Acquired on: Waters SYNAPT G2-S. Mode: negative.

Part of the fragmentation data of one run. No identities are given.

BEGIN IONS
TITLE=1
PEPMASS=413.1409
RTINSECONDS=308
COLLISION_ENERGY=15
222.8429 5
230.0590 4
234.1141 6
275.1144 4
299.0560 3
301.0712 3
308.7827 4
345.1551 100
346.1549 19
374.2459 4
END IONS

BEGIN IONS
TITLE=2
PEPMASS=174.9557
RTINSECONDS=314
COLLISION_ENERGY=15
77.0072 32
155.1943 100
159.8923 36
163.9718 49
END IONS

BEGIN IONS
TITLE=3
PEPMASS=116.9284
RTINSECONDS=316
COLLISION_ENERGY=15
99.9265 100
END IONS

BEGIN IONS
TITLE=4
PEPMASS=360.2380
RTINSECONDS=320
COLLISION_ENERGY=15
92.0272 57
114.9502 41
180.9212 68
183.1400 40
202.0472 32
227.8479 30
254.0803 100
297.1357 48
298.1993 53
309.1370 68
END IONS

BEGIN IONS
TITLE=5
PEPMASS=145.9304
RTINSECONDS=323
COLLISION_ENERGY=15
127.5188 100
END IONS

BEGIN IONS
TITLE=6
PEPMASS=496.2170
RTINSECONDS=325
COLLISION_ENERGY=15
167.9981 31
219.1063 100
241.0489 31
254.8399 31
298.8105 30
298.8230 19
320.1886 23
347.7785 20
430.2125 41
444.3770 20
END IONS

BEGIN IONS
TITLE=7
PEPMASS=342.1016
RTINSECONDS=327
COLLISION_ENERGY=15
122.0246 21
129.0928 34
135.0452 50
214.8198 27
262.1455 100
262.1517 40
264.0954 20
274.1123 64
278.1432 37
342.0980 18
END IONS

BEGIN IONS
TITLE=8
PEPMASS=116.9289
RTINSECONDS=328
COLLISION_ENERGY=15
99.9262 40
100.9238 27
100.9300 100
END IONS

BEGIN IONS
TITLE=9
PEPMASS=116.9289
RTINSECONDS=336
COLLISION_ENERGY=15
99.9245 100
101.9271 100
END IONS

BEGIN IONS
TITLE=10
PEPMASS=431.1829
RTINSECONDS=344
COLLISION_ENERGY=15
132.0460 65
206.1171 57
259.1795 100
274.0963 54
299.1746 65
326.0542 58
347.1727 55
349.7777 68
363.2061 54
431.1852 94
END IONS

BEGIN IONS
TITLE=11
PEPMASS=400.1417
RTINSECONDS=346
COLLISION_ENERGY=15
109.0299 2
122.0378 4
218.1172 3
219.1024 100
220.1052 14
236.1292 4
320.1859 68
320.8299 2
321.1866 15
400.1427 90
END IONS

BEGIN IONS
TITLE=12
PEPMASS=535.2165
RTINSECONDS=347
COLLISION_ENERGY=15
87.0476 86
165.9846 88
198.1112 74
262.8456 86
289.1287 84
356.8347 93
382.7023 72
420.1125 81
493.0974 100
535.2132 84
END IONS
